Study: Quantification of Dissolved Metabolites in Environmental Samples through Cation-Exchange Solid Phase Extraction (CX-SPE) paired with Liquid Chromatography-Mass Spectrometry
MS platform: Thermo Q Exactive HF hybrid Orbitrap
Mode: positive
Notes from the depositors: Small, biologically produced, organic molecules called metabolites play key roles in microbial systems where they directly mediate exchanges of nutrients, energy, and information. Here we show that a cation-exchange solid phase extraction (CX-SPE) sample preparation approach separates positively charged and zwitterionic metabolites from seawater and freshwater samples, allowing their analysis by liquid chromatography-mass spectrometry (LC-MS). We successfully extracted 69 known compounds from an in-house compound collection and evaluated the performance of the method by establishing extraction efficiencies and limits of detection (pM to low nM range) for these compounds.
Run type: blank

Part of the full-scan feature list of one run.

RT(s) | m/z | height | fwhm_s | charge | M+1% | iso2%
519 | 213.160 | 2.2e4 | 51 | - | - | -
519 | 474.646 | 2.2e4 | 16 | - | - | -
519 | 164.107 | 2.1e4 | 20 | - | - | -
519 | 117.103 | 2.1e4 | 17 | - | - | -
519 | 243.134 | 2.1e4 | 16 | - | - | -
519 | 120.081 | 2.1e4 | 14 | - | - | -
519 | 496.119 | 2.1e4 | 9 | - | - | -
519 | 173.071 | 2.1e4 | 10 | - | - | -
519 | 115.051 | 1.8e4 | 22 | - | - | -
520 | 162.113 | 1.1e5 | 17 | - | - | -
520 | 178.123 | 5.7e4 | 115 | - | - | -
520 | 317.171 | 2.8e4 | 104 | - | - | -
520 | 122.060 | 2.7e4 | 18 | - | - | -
520 | 108.045 | 2.0e4 | 10 | - | - | -
520 | 229.199 | 1.9e4 | 30 | - | - | -
520 | 268.155 | 1.7e4 | 14 | - | - | -
520 | 614.249 | 1.6e4 | 17 | - | - | -
521 | 406.204 | 3.4e4 | 103 | - | - | -
521 | 180.109 | 1.9e4 | 61 | - | - | -
521 | 163.087 | 1.7e4 | 42 | - | - | -
522 | 123.081 | 2.4e4 | 104 | - | - | -
522 | 214.015 | 2.3e4 | 9 | - | - | -
523 | 127.073 | 1.6e5 | 86 | - | - | -
523 | 105.045 | 8.6e4 | 5 | - | - | -
523 | 144.102 | 7.0e4 | 15 | - | - | -
523 | 172.153 | 2.7e4 | 95 | - | - | -
523 | 73.066 | 2.4e4 | 22 | - | - | -
523 | 198.113 | 2.3e4 | 9 | - | - | -
523 | 98.061 | 2.1e4 | 32 | - | - | -
523 | 361.603 | 2.0e4 | 9 | - | - | -
523 | 318.170 | 1.9e4 | 6 | - | - | -
523 | 153.102 | 1.8e4 | 24 | - | - | -
524 | 152.057 | 7.9e4 | 10 | - | - | -
524 | 462.143 | 2.9e4 | 47 | - | - | -
524 | 170.118 | 2.4e4 | 39 | - | - | -
524 | 84.045 | 2.0e4 | 19 | - | - | -
524 | 184.181 | 1.8e4 | 10 | - | - | -
525 | 167.155 | 5.6e4 | 116 | - | - | -
525 | 350.612 | 2.2e4 | 27 | - | - | -
525 | 463.137 | 2.0e4 | 6 | - | - | -
525 | 579.689 | 3.2e4 | 25 | - | - | -
525 | 152.071 | 2.3e4 | 19 | - | - | -
525 | 216.095 | 2.3e4 | 30 | - | - | -
525 | 175.108 | 1.9e4 | 14 | - | - | -
525 | 362.023 | 1.9e4 | 22 | - | - | -
525 | 140.071 | 1.8e4 | 11 | - | - | -
526 | 275.278 | 2.6e4 | 66 | - | - | -
526 | 179.065 | 2.5e4 | 41 | - | - | -
526 | 173.092 | 2.4e4 | 25 | - | - | -
526 | 178.987 | 2.1e4 | 9 | - | - | -
526 | 185.129 | 2.1e4 | 33 | - | - | -
526 | 114.067 | 2.1e4 | 17 | - | - | -
526 | 109.102 | 2.1e4 | 25 | - | - | -
526 | 294.203 | 2.0e4 | 8 | - | - | -
526 | 174.039 | 2.0e4 | 10 | - | - | -
526 | 108.056 | 1.9e4 | 22 | - | - | -
526 | 185.092 | 1.9e4 | 7 | - | - | -
527 | 471.101 | 3.6e4 | 12 | - | - | -
527 | 504.125 | 3.1e4 | 27 | - | - | -
527 | 456.156 | 2.9e4 | 47 | - | - | -
527 | 218.936 | 2.6e4 | 20 | - | - | -
527 | 166.050 | 2.2e4 | 24 | - | - | -
527 | 331.202 | 2.0e4 | 6 | - | - | -
527 | 139.076 | 1.9e4 | 26 | - | - | -
528 | 171.077 | 2.9e4 | 19 | - | - | -
528 | 369.102 | 2.6e4 | 25 | - | - | -
528 | 197.981 | 2.1e4 | 8 | - | - | -
529 | 158.097 | 2.1e4 | 12 | - | - | -
529 | 153.102 | 1.8e4 | 11 | - | - | -
529 | 138.969 | 1.6e4 | 12 | - | - | -
530 | 158.118 | 1.4e5 | 16 | - | - | -
530 | 127.050 | 4.9e4 | 15 | - | - | -
530 | 340.620 | 3.0e4 | 35 | - | - | -
530 | 103.956 | 2.2e4 | 17 | - | - | -
530 | 208.097 | 1.6e4 | 17 | - | - | -
531 | 368.601 | 3.6e4 | 46 | - | - | -
531 | 498.147 | 2.3e4 | 13 | - | - | -
531 | 167.118 | 1.8e4 | 17 | - | - | -
532 | 129.103 | 1.4e5 | 18 | - | - | -
532 | 333.169 | 1.0e5 | 11 | 1 | 14 | -
532 | 151.098 | 2.9e4 | 19 | - | - | -
532 | 285.181 | 2.4e4 | 42 | - | - | -
532 | 98.985 | 2.2e4 | 60 | - | - | -
532 | 272.152 | 2.2e4 | 44 | - | - | -
532 | 379.592 | 2.0e4 | 7 | - | - | -
532 | 82.053 | 1.9e4 | 7 | - | - | -
533 | 180.102 | 5.8e4 | 17 | - | - | -
533 | 212.981 | 2.6e4 | 8 | - | - | -
533 | 180.160 | 2.4e4 | 33 | - | - | -
534 | 136.022 | 5.4e4 | 95 | - | - | -
534 | 397.974 | 2.7e4 | 36 | - | - | -
534 | 128.071 | 1.9e4 | 5 | - | - | -
534 | 126.086 | 1.9e4 | 8 | - | - | -
535 | 411.261 | 2.7e4 | 60 | - | - | -
535 | 166.086 | 2.3e4 | 16 | - | - | -
535 | 150.091 | 1.8e4 | 13 | - | - | -
535 | 118.069 | 1.7e4 | 5 | - | - | -
536 | 105.045 | 1.0e5 | 19 | - | - | -
536 | 217.107 | 2.0e4 | 9 | - | - | -
537 | 129.066 | 1.3e5 | 19 | - | - | -
537 | 492.238 | 2.4e4 | 39 | - | - | -
537 | 262.144 | 2.3e4 | 15 | - | - | -
537 | 100.040 | 2.2e4 | 10 | - | - | -
537 | 326.160 | 2.1e4 | 8 | - | - | -
537 | 148.112 | 1.8e4 | 12 | - | - | -
538 | 219.105 | 4.0e4 | 16 | - | - | -
538 | 211.960 | 2.1e4 | 7 | - | - | -
538 | 146.081 | 2.0e4 | 14 | - | - | -
538 | 122.060 | 1.9e4 | 12 | - | - | -
538 | 136.971 | 1.7e4 | 8 | - | - | -
539 | 213.976 | 3.4e4 | 7 | - | - | -
539 | 423.047 | 2.5e4 | 10 | - | - | -
539 | 425.064 | 2.4e4 | 7 | - | - | -
539 | 84.045 | 1.9e4 | 20 | - | - | -
539 | 156.102 | 1.8e4 | 11 | - | - | -
539 | 551.211 | 1.6e4 | 12 | - | - | -
540 | 532.721 | 2.8e4 | 34 | - | - | -
540 | 224.092 | 2.2e4 | 15 | - | - | -
540 | 349.994 | 1.9e4 | 22 | - | - | -
540 | 341.104 | 1.6e4 | 7 | - | - | -
541 | 101.108 | 2.1e4 | 57 | - | - | -
541 | 226.211 | 1.9e4 | 13 | - | - | -
541 | 474.647 | 1.8e4 | 9 | - | - | -
541 | 139.076 | 1.7e4 | 9 | - | - | -
542 | 236.082 | 5.6e4 | 152 | - | - | -
542 | 107.071 | 2.1e4 | 12 | - | - | -
542 | 250.941 | 1.8e4 | 17 | - | - | -
542 | 102.056 | 1.7e4 | 9 | - | - | -
542 | 137.108 | 1.6e4 | 7 | - | - | -
543 | 396.395 | 1.1e5 | 370 | 1 | 19 | -
543 | 113.035 | 6.0e4 | 10 | - | - | -
543 | 163.076 | 2.6e4 | 92 | - | - | -
543 | 155.082 | 2.4e4 | 80 | - | - | -
543 | 167.093 | 2.3e4 | 6 | - | - | -
543 | 239.110 | 2.2e4 | 11 | - | - | -
543 | 202.180 | 2.0e4 | 7 | - | - | -
543 | 180.045 | 1.9e4 | 9 | - | - | -
543 | 247.166 | 1.8e4 | 12 | - | - | -
543 | 211.297 | 4.9e4 | 53 | - | - | -
543 | 340.123 | 4.9e4 | 68 | - | - | -
543 | 209.154 | 2.6e4 | 84 | - | - | -
543 | 97.065 | 2.3e4 | 36 | - | - | -
543 | 174.113 | 2.0e4 | 23 | - | - | -
543 | 170.129 | 1.8e4 | 11 | - | - | -
543 | 259.100 | 1.6e4 | 10 | - | - | -
544 | 140.034 | 5.4e4 | 12 | - | - | -
544 | 168.066 | 3.8e4 | 11 | - | - | -
544 | 128.107 | 2.8e4 | 104 | - | - | -
544 | 279.159 | 2.5e4 | 40 | - | - | -
544 | 315.301 | 2.0e4 | 7 | - | - | -
544 | 139.098 | 1.6e4 | 7 | - | - | -
545 | 128.071 | 2.4e4 | 19 | - | - | -
545 | 229.166 | 2.2e4 | 16 | - | - | -
545 | 230.150 | 2.1e4 | 24 | - | - | -
545 | 371.229 | 1.9e4 | 16 | - | - | -
545 | 121.076 | 1.7e4 | 12 | - | - | -
546 | 229.090 | 7.2e4 | 17 | - | - | -
546 | 420.108 | 6.1e4 | 11 | 2 | 54 | -
546 | 105.074 | 4.3e4 | 106 | - | - | -
546 | 500.597 | 3.3e4 | 7 | - | - | -
546 | 554.632 | 2.7e4 | 11 | - | - | -
546 | 453.012 | 2.6e4 | 8 | - | - | -
546 | 244.134 | 2.3e4 | 21 | - | - | -
546 | 176.140 | 1.9e4 | 27 | - | - | -
546 | 318.170 | 1.8e4 | 17 | - | - | -
547 | 256.108 | 1.5e5 | 9 | - | - | -
547 | 105.045 | 1.0e5 | 7 | - | - | -
547 | 525.653 | 7.6e4 | 9 | - | - | -
547 | 584.159 | 4.3e4 | 9 | - | - | -
547 | 556.030 | 3.7e4 | 7 | - | - | -
547 | 173.071 | 2.9e4 | 36 | - | - | -
547 | 373.071 | 2.7e4 | 8 | - | - | -
547 | 115.051 | 2.7e4 | 21 | - | - | -
547 | 149.014 | 2.4e4 | 19 | - | - | -
547 | 131.163 | 2.3e4 | 83 | - | - | -
547 | 164.107 | 2.2e4 | 8 | - | - | -
547 | 403.234 | 2.0e4 | 18 | - | - | -
547 | 475.705 | 1.9e4 | 15 | - | - | -
547 | 767.118 | 1.7e4 | 5 | - | - | -
547 | 512.504 | 1.6e4 | 14 | - | - | -
548 | 606.141 | 1.3e5 | 10 | 1 | 27 | -
548 | 205.947 | 3.6e4 | 9 | - | - | -
548 | 224.992 | 2.6e4 | 8 | - | - | -
548 | 186.222 | 2.2e4 | 22 | - | - | -
548 | 162.103 | 2.1e4 | 34 | - | - | -
548 | 233.915 | 1.8e4 | 17 | - | - | -
549 | 208.133 | 6.9e4 | 15 | - | - | -
549 | 172.109 | 2.4e4 | 22 | - | - | -
549 | 149.060 | 2.0e4 | 11 | - | - | -
549 | 421.173 | 1.8e4 | 8 | - | - | -
549 | 113.060 | 1.6e4 | 8 | - | - | -
550 | 108.081 | 2.0e4 | 11 | - | - | -
551 | 449.088 | 2.8e4 | 10 | - | - | -
552 | 447.160 | 1.5e5 | 69 | - | - | -
552 | 73.066 | 2.0e4 | 21 | - | - | -
553 | 252.049 | 8.3e4 | 128 | - | - | -
553 | 180.160 | 2.4e4 | 9 | - | - | -
554 | 251.055 | 7.0e4 | 96 | - | - | -
554 | 150.092 | 2.2e4 | 11 | - | - | -
554 | 101.108 | 1.9e4 | 8 | - | - | -
